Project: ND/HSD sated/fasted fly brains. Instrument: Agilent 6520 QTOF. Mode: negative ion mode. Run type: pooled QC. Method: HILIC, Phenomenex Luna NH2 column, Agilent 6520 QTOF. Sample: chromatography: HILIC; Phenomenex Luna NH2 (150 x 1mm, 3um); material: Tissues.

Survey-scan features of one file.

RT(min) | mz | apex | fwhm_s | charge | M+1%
2.70 | 588.295 | 2.1e3 | 7 | - | -
2.70 | 526.314 | 1.7e3 | 7 | - | -
2.70 | 279.245 | 1.5e3 | 9 | - | -
2.70 | 487.339 | 1.1e3 | 5 | - | -
2.70 | 431.214 | 8.2e2 | 7 | - | -
2.70 | 254.244 | 7.5e2 | 6 | - | -
2.72 | 478.290 | 1.5e3 | 7 | - | -
2.72 | 688.534 | 6.8e2 | 9 | - | -
2.74 | 600.517 | 1.3e3 | 5 | - | -
2.74 | 373.114 | 1.1e3 | 8 | - | -
2.74 | 349.070 | 1.1e3 | 5 | - | -
2.74 | 194.081 | 1.0e3 | 11 | - | -
2.75 | 346.178 | 1.1e3 | 4 | - | -
2.75 | 204.913 | 7.2e2 | 10 | - | -
2.77 | 396.217 | 1.6e3 | 4 | - | -
2.77 | 199.169 | 9.5e2 | 38 | - | -
2.79 | 784.497 | 1.0e3 | 9 | - | -
2.79 | 623.572 | 9.6e2 | 14 | - | -
2.79 | 111.019 | 8.2e2 | 11 | - | -
2.82 | 437.341 | 1.9e3 | 5 | - | -
2.82 | 810.542 | 1.2e3 | 7 | 1 | 59
2.82 | 786.519 | 6.8e2 | 9 | - | -
2.85 | 827.517 | 6.9e2 | 17 | - | -
2.87 | 826.521 | 1.3e3 | 15 | 1 | 49
2.87 | 802.497 | 7.0e2 | 15 | - | -
2.89 | 676.524 | 1.4e3 | 6 | 1 | 48
2.90 | 674.510 | 1.5e3 | 7 | 1 | 49
2.90 | 824.513 | 1.4e3 | 8 | - | -
2.90 | 796.480 | 1.0e3 | 11 | - | -
2.90 | 282.265 | 6.9e2 | 8 | - | -
2.92 | 662.476 | 2.0e3 | 6 | - | -
2.92 | 798.493 | 1.7e3 | 11 | 1 | 41
2.92 | 822.505 | 1.1e3 | 11 | 1 | 44
2.94 | 253.217 | 1.4e3 | 8 | - | -
2.94 | 684.461 | 1.3e3 | 7 | - | -
2.94 | 812.525 | 8.1e2 | 10 | - | -
2.94 | 134.975 | 7.4e2 | 8 | - | -
2.97 | 98.952 | 1.1e3 | 37 | - | -
2.99 | 208.072 | 1.3e3 | 21 | - | -
2.99 | 254.908 | 9.3e2 | 15 | - | -
2.99 | 176.052 | 8.6e2 | 7 | - | -
2.99 | 254.960 | 7.9e2 | 6 | - | -
3.00 | 445.188 | 7.2e2 | 11 | - | -
3.02 | 210.913 | 1.4e3 | 33 | - | -
3.04 | 212.910 | 7.2e2 | 12 | - | -
3.05 | 278.248 | 1.9e3 | 22 | - | -
3.05 | 208.070 | 1.6e3 | 70 | - | -
3.05 | 176.928 | 1.2e3 | 49 | - | -
3.05 | 696.313 | 1.1e3 | 14 | - | -
3.05 | 188.940 | 7.4e2 | 8 | - | -
3.05 | 247.059 | 7.3e2 | 22 | - | -
3.07 | 611.398 | 1.2e3 | 8 | - | -
3.07 | 138.942 | 9.0e2 | 31 | - | -
3.07 | 237.096 | 6.7e2 | 26 | - | -
3.09 | 282.275 | 8.2e2 | 16 | - | -
3.10 | 584.370 | 1.6e3 | 9 | 1 | 32
3.10 | 192.902 | 1.1e3 | 41 | - | -
3.10 | 737.506 | 6.7e2 | 10 | - | -
3.12 | 709.525 | 2.2e3 | 12 | - | -
3.14 | 285.099 | 1.6e3 | 36 | - | -
3.14 | 609.384 | 1.0e3 | 10 | - | -
3.15 | 134.972 | 9.9e2 | 22 | - | -
3.17 | 266.088 | 7.1e2 | 32 | - | -
3.20 | 681.495 | 2.1e3 | 15 | 1 | 42
3.20 | 326.109 | 1.2e3 | 28 | - | -
3.20 | 247.055 | 1.1e3 | 8 | - | -
3.20 | 477.321 | 7.2e2 | 9 | - | -
3.22 | 527.304 | 1.1e3 | 9 | - | -
3.22 | 177.039 | 7.1e2 | 12 | - | -
3.22 | 581.348 | 6.9e2 | 13 | 1 | 59
3.24 | 235.182 | 1.6e3 | 33 | - | -
3.25 | 603.452 | 1.3e3 | 14 | - | -
3.25 | 653.463 | 1.1e3 | 15 | 1 | 46
3.25 | 270.879 | 1.0e3 | 51 | - | -
3.25 | 1042.042 | 8.2e2 | 25 | - | -
3.27 | 677.523 | 1.2e3 | 14 | - | -
3.30 | 176.046 | 1.6e3 | 20 | - | -
3.30 | 302.066 | 1.4e3 | 21 | - | -
3.30 | 1030.013 | 8.3e2 | 71 | - | -
3.30 | 675.505 | 7.7e2 | 10 | - | -
3.30 | 604.456 | 6.8e2 | 8 | - | -
3.32 | 691.979 | 1.4e3 | 14 | - | -
3.32 | 151.058 | 1.2e3 | 29 | - | -
3.32 | 1001.250 | 1.1e3 | 12 | 1 | 53
3.32 | 349.247 | 9.0e2 | 17 | - | -
3.32 | 188.940 | 7.1e2 | 21 | - | -
3.34 | 596.334 | 2.0e3 | 10 | 1 | 38
3.37 | 243.062 | 1.6e3 | 36 | - | -
3.37 | 494.362 | 1.3e3 | 12 | 1 | 40
3.37 | 649.489 | 9.4e2 | 12 | 1 | 52
3.37 | 256.233 | 7.0e2 | 23 | - | -
3.39 | 611.488 | 1.0e3 | 10 | 1 | 44
3.39 | 254.904 | 9.4e2 | 57 | - | -
3.39 | 258.921 | 8.5e2 | 25 | - | -
3.39 | 807.988 | 8.3e2 | 5 | - | -
3.39 | 278.249 | 7.7e2 | 8 | - | -
3.39 | 506.328 | 7.3e2 | 12 | - | -
3.40 | 279.039 | 2.3e3 | 30 | 1 | 15
3.40 | 713.498 | 1.5e3 | 47 | - | -
3.40 | 233.045 | 1.1e3 | 35 | - | -
